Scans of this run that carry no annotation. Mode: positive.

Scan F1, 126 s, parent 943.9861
mz,intensity
217.950,10
225.110,10
233.080,10
337.117,11
393.114,11
452.780,13
563.147,7
574.722,7
618.871,7
717.266,7
752.580,7
856.075,13
939.575,8
943.975,100

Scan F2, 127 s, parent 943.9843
mz,intensity
267.127,9
337.107,15
342.798,7
365.118,10
434.855,8
452.821,4
492.875,9
588.662,4
667.229,4
681.624,7
787.913,4
902.005,3
910.434,4
943.986,100

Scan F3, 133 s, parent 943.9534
mz,intensity
308.951,64
337.091,36
338.087,100
338.113,69
365.095,36
389.028,38
453.043,74
493.016,59
541.015,77
592.664,52
621.353,72
785.037,56
790.950,38
941.418,34

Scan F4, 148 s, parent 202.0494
mz,intensity
84.966,29
141.954,20
160.951,15
178.973,32
185.983,21
202.049,100

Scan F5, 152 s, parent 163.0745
mz,intensity
105.034,78
163.075,100

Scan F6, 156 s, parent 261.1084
mz,intensity
219.096,100
239.155,86
245.047,20
245.203,98

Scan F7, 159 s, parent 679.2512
mz,intensity
337.104,52
338.103,14
365.134,100
366.140,22

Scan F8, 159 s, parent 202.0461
mz,intensity
85.095,76
142.118,38
159.082,100
161.013,86
163.025,32
173.053,95
191.021,81

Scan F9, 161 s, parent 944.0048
mz,intensity
337.094,6
338.097,8
365.105,7
366.144,6
480.449,9
499.170,8
507.899,7
522.600,6
543.149,6
602.970,6
639.045,8
643.200,6
661.428,6
943.995,100

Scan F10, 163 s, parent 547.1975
mz,intensity
233.075,19
234.087,6
235.097,6
248.912,4
314.954,4
337.050,10
337.105,100
338.013,5
338.114,19
352.923,3
485.144,4

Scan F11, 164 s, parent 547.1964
mz,intensity
233.080,8
337.041,10
337.103,100
338.109,28
339.115,6

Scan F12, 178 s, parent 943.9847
mz,intensity
337.071,10
338.114,7
365.117,5
366.160,5
367.133,6
490.534,5
622.783,8
625.013,7
657.933,5
705.046,6
790.003,6
834.996,11
942.196,8
943.999,100

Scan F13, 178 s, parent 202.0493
mz,intensity
123.081,17
148.995,3
166.853,6
178.999,13
189.039,21
202.047,100

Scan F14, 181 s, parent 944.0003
mz,intensity
195.107,8
217.093,8
337.106,19
351.090,6
366.138,12
384.037,9
428.657,7
515.158,10
657.961,8
677.941,9
785.289,7
833.258,7
939.794,10
943.993,100

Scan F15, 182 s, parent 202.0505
mz,intensity
99.996,16
111.123,16
123.081,18
160.970,6
165.128,20
188.995,19
197.986,14
202.049,100

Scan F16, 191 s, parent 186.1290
mz,intensity
97.909,7
121.064,21
127.094,21
163.074,19
163.118,84
164.116,11
167.092,6
168.111,9
169.087,12
181.109,25
181.131,21
186.131,100

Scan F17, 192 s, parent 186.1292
mz,intensity
105.029,7
127.085,4
131.068,6
145.102,5
163.115,100
164.102,7
164.120,8
167.099,5
181.070,4
181.104,5
181.131,31
182.130,5
186.129,70

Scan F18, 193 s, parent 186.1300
mz,intensity
95.010,12
97.046,12
103.058,9
105.034,12
107.093,7
128.090,10
144.962,10
145.107,22
163.116,100
164.116,19
167.103,7
181.126,30
182.123,16
186.131,81

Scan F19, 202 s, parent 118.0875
mz,intensity
99.002,16
118.085,100

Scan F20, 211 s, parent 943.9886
mz,intensity
173.080,7
213.109,10
233.058,5
318.850,6
337.117,9
342.961,9
430.692,6
530.635,5
618.780,4
657.919,7
657.972,5
922.096,8
928.845,6
943.990,100

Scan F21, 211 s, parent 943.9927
mz,intensity
234.083,13
337.102,17
338.105,9
342.887,9
345.091,15
346.718,16
419.004,11
484.185,6
500.869,10
502.057,8
508.675,8
627.038,12
768.903,9
943.999,100

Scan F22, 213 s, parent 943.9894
mz,intensity
195.067,37
233.010,46
311.226,45
338.071,41
338.113,100
355.107,62
447.050,46
481.875,46
513.695,38
536.311,45
543.034,51
689.008,45
783.090,35
791.006,33

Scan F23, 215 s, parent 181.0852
mz,intensity
153.096,78
157.975,100
159.963,70
165.084,89
176.989,96

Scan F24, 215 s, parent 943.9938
mz,intensity
160.995,6
319.912,7
337.112,14
386.893,7
396.970,6
397.015,6
442.989,7
454.851,8
500.860,6
592.226,7
625.439,6
886.714,7
906.475,6
943.993,100

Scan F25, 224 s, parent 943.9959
mz,intensity
233.082,10
284.884,9
285.038,9
290.917,8
337.079,16
338.114,10
385.254,10
405.904,8
553.987,9
593.234,8
626.498,8
631.880,10
735.127,9
943.991,100

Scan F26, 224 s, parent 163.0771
mz,intensity
105.027,15
119.987,9
121.971,6
128.100,11
145.112,6
163.077,100

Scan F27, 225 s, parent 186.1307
mz,intensity
127.093,6
145.101,9
162.925,4
163.059,6
163.116,100
164.119,15
169.091,4
169.161,4
181.125,31
182.098,3
182.129,3
183.127,5
186.132,99

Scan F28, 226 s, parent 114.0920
mz,intensity
87.989,9
96.086,33
114.095,100

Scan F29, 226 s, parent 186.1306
mz,intensity
75.029,8
93.037,7
105.023,4
121.067,5
135.082,4
145.101,13
163.044,5
163.066,8
163.114,90
164.112,15
170.050,6
181.127,32
182.124,6
186.130,100

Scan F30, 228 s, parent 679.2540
mz,intensity
337.104,43
338.105,8
365.135,100
366.140,19
367.133,4

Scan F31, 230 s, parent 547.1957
mz,intensity
229.985,3
233.078,10
337.103,100
338.100,12

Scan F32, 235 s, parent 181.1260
mz,intensity
180.076,14
181.046,15
181.082,100
181.159,11

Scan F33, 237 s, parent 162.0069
mz,intensity
105.037,100
107.066,56
115.053,54
116.908,38
127.088,74
143.109,55
149.061,11
160.099,17

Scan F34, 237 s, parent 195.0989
mz,intensity
86.970,32
190.988,100

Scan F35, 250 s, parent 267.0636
mz,intensity
141.092,18
186.830,12
231.059,13
244.051,27
248.221,25
265.137,33
265.226,21
265.263,12
267.064,100

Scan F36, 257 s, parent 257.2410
mz,intensity
105.035,86
117.094,90
147.062,68
163.074,64
167.144,100
173.142,89
181.163,62
208.827,22
216.195,22
217.066,36
232.057,56

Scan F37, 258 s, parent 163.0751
mz,intensity
105.032,38
163.076,100

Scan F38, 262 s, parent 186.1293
mz,intensity
149.099,18
151.077,16
154.067,14
163.113,21
164.112,22
167.065,16
186.130,100

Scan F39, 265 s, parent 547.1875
mz,intensity
223.898,4
233.077,10
319.203,3
336.994,4
337.107,100
338.100,16
339.108,4
365.130,6

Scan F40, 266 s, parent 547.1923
mz,intensity
233.080,10
234.054,3
239.054,3
337.103,100
338.071,6
338.111,15

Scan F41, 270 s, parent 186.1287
mz,intensity
163.086,16
163.116,100
170.089,12
181.039,8
181.097,15
181.126,25
186.128,58

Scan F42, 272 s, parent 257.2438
mz,intensity
97.068,30
117.094,45
125.137,32
145.121,19
163.074,61
175.135,28
189.126,17
195.178,16
219.069,21
237.224,18
239.100,29
239.127,35
250.956,18
257.247,100

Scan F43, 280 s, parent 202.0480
mz,intensity
136.069,15
161.975,12
187.100,11
189.105,16
202.051,100

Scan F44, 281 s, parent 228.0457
mz,intensity
149.063,15
153.060,30
173.830,18
184.164,27
184.945,12
195.102,16
208.006,13
209.155,8
211.101,43
211.135,38
219.270,8
228.046,100

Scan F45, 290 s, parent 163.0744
mz,intensity
105.034,28
163.075,100

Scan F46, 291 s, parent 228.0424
mz,intensity
127.110,22
149.130,8
153.092,11
171.074,17
183.129,14
186.938,10
209.133,13
211.076,9
228.043,100

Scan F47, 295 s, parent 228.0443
mz,intensity
105.032,68
149.065,53
149.138,29
181.062,100
186.908,23
195.851,25
202.111,36
211.102,60
211.121,71

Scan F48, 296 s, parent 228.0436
mz,intensity
86.102,13
149.067,13
150.171,5
188.045,8
211.102,9
228.041,100

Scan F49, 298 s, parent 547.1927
mz,intensity
233.076,18
337.102,100
338.036,3
338.057,3
338.103,26
468.103,3
522.218,4
545.420,3

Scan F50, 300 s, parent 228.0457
mz,intensity
113.098,67
127.115,100
139.068,53
149.063,91
163.000,62
185.015,68
209.050,73
209.149,81
209.188,40
211.091,36
211.153,68
211.202,29
220.799,17

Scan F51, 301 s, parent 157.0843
mz,intensity
95.086,24
97.051,29
97.993,22
139.110,27
157.086,100

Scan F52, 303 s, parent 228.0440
mz,intensity
90.975,5
145.964,10
149.061,15
160.991,17
169.123,13
181.154,10
191.150,10
198.123,4
211.092,21
228.043,100

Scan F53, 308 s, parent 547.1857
mz,intensity
105.032,3
233.081,19
337.048,15
337.104,100
338.087,17
365.135,3
507.076,3

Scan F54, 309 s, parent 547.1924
mz,intensity
227.053,4
233.077,15
291.121,4
307.144,3
337.103,100
338.106,15
339.105,4
365.138,4
393.074,4

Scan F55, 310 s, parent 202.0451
mz,intensity
135.121,81
163.016,55
185.127,100

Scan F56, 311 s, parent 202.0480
mz,intensity
143.077,15
183.011,22
202.049,100

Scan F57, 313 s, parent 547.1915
mz,intensity
166.950,5
185.041,4
233.035,4
233.075,19
234.072,4
250.903,3
260.091,3
267.055,3
307.796,4
311.063,4
336.866,4
337.100,100
338.107,35
532.192,3

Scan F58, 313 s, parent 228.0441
mz,intensity
105.032,13
127.112,6
149.062,28
169.082,13
173.129,16
209.140,4
228.043,100

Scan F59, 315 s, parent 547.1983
mz,intensity
133.083,3
233.035,3
233.081,14
337.066,27
337.109,100
337.310,4
338.067,4
338.106,16
451.266,3
451.939,4

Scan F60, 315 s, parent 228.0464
mz,intensity
80.994,24
90.023,54
105.031,92
135.077,49
149.055,86
167.137,78
199.064,66
204.972,67
208.027,65
211.024,61
211.082,100

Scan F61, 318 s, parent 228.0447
mz,intensity
83.047,28
95.042,21
123.078,5
123.122,30
149.062,23
149.137,33
183.134,16
192.176,23
204.957,14
210.187,12
211.079,27
224.205,7
228.043,100

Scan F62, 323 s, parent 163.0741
mz,intensity
105.015,50
105.031,100
140.849,19
145.080,37

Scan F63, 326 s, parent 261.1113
mz,intensity
131.116,62
203.043,100
221.019,51

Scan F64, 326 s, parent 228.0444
mz,intensity
94.067,53
113.001,15
124.086,54
138.146,16
149.067,100
165.085,27
173.110,43
183.080,74
191.131,36
191.145,46
204.892,38
211.081,71
211.101,59
212.100,59

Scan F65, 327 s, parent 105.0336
mz,intensity
105.034,100

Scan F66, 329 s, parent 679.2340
mz,intensity
337.105,55
338.108,15
365.135,100
366.140,22

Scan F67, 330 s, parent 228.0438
mz,intensity
109.103,10
123.018,11
149.062,14
167.068,12
176.014,8
191.126,10
191.177,12
195.136,9
211.053,12
211.079,10
211.098,12
211.133,8
222.021,9
228.041,100

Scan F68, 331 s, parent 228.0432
mz,intensity
95.078,18
105.034,13
149.052,20
201.087,11
209.148,11
211.055,16
211.101,13
228.046,100

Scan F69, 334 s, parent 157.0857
mz,intensity
95.919,4
102.092,6
105.026,11
115.962,4
157.087,100

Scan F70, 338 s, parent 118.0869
mz,intensity
112.452,5
118.087,100

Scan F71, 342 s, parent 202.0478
mz,intensity
156.097,20
184.171,16
202.045,100

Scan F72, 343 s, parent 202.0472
mz,intensity
125.131,28
158.034,26
173.012,8
179.207,17
179.916,10
202.046,100

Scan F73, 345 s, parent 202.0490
mz,intensity
161.086,11
183.107,11
184.138,7
186.089,17
197.971,3
202.046,100

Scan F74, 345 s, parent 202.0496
mz,intensity
153.961,19
183.128,15
188.126,13
198.040,25
202.049,100

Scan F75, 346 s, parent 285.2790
mz,intensity
103.076,12
116.082,11
125.025,16
135.109,10
141.117,12
159.143,12
161.125,11
163.133,14
199.172,11
214.195,10
231.139,13
243.124,14
267.052,9
285.280,100

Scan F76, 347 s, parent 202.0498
mz,intensity
185.010,13
202.049,100

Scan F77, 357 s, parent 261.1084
mz,intensity
169.042,88
197.828,27
201.133,98
207.773,27
219.124,61
243.120,100
243.164,38
259.202,27

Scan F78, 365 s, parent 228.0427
mz,intensity
101.120,15
205.080,5
209.145,15
210.195,11
211.091,20
213.105,17
228.045,100

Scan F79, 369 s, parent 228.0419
mz,intensity
95.036,6
124.051,7
127.142,4
149.063,7
149.164,3
151.106,6
191.110,7
206.974,6
209.129,7
211.094,13
228.041,100

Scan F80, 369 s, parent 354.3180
mz,intensity
182.083,21
207.057,16
222.023,29
222.061,19
244.222,17
253.001,23
313.000,11
313.281,16
318.227,17
329.290,19
331.300,100
349.308,20
352.223,30
354.313,63

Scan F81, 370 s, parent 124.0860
mz,intensity
91.411,6
92.217,4
124.088,100

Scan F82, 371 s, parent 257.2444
mz,intensity
85.099,18
103.067,17
141.158,18
163.079,11
164.083,19
233.182,14
239.129,7
239.243,9
250.890,4
251.039,5
257.243,100

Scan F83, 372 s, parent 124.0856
mz,intensity
107.065,25
124.087,100

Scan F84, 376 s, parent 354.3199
mz,intensity
87.066,28
149.094,19
197.183,17
198.018,21
249.254,18
295.276,19
313.260,19
331.307,100
332.299,27
333.301,15
349.319,13
350.316,17
350.871,10
352.338,19

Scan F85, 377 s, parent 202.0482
mz,intensity
135.153,5
138.129,22
143.121,13
167.962,5
202.048,100

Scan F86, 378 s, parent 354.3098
mz,intensity
111.063,10
111.112,10
147.058,11
147.087,16
149.097,10
223.058,12
233.071,13
257.236,9
313.287,15
331.308,100
332.232,11
332.308,46
349.306,9
354.314,85

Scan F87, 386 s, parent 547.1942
mz,intensity
233.077,13
234.087,6
240.123,5
337.050,20
337.105,100
338.046,5
338.084,15
338.114,22
339.111,7
365.144,5
545.287,3

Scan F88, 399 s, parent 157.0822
mz,intensity
98.071,16
157.085,100

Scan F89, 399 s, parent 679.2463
mz,intensity
337.104,66
338.099,13
365.065,4
365.135,100
366.132,23
367.143,6

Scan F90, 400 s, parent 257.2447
mz,intensity
80.949,77
85.082,100
89.045,53
89.062,76
123.118,74
124.015,36
133.983,53
134.003,77
140.964,65
235.151,65

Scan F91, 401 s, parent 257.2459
mz,intensity
123.106,12
125.099,11
155.095,9
185.109,14
185.158,16
219.191,13
228.181,4
239.128,19
239.235,7
257.246,100

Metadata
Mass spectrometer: maXis
Sample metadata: method: reverse phase C18, positive ESI, maXis II; run type: blank
Data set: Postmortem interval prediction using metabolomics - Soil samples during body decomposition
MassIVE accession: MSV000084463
